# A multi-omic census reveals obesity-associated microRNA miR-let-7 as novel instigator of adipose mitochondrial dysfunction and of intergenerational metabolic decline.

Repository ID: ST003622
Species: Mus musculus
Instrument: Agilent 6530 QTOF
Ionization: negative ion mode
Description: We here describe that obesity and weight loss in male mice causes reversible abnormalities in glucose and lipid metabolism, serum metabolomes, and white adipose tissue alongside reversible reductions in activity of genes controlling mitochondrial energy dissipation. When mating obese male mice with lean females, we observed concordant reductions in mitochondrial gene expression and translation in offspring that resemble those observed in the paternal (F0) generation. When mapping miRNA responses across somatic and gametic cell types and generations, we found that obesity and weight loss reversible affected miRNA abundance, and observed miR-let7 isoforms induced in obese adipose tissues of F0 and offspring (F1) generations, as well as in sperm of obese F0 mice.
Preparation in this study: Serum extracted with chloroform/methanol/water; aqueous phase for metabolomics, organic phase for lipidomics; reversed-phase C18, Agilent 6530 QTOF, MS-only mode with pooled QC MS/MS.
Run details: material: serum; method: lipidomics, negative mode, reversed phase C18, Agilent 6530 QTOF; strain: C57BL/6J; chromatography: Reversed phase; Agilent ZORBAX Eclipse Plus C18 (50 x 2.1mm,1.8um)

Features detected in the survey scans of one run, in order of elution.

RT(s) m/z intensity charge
167 848.528 1.4e3 1
167 991.468 1.2e3 1
167 433.329 1.2e3 -
167 775.478 1.1e3 -
167 985.457 1.1e3 1
167 459.215 3.3e3 -
167 965.679 3.1e3 1
167 421.253 2.6e3 -
167 473.259 2.2e3 -
167 740.443 2.1e3 -
167 621.362 1.8e3 -
167 1047.687 1.5e3 1
167 511.227 1.4e3 -
167 1123.671 1.3e3 1
167 597.425 1.3e3 -
167 679.433 1.3e3 -
167 872.492 1.2e3 1
168 793.462 3.0e3 1
168 657.438 2.9e3 1
168 463.210 2.9e3 1
168 1200.234 2.6e3 1
168 620.363 2.5e3 -
168 903.452 2.2e3 1
168 416.214 1.8e3 -
168 959.660 1.2e3 1
168 1013.673 1.2e3 1
168 171.100 1.1e3 -
168 283.258 3.2e3 -
168 1038.737 2.8e3 1
168 677.452 2.3e3 1
168 931.673 1.9e3 1
168 823.491 1.2e3 -
168 555.255 1.2e3 -
168 787.448 1.1e3 -
168 352.213 1.1e3 -
169 375.217 2.3e3 -
169 692.411 1.7e3 -
169 461.220 1.7e3 -
169 875.467 1.4e3 1
169 485.225 1.3e3 -
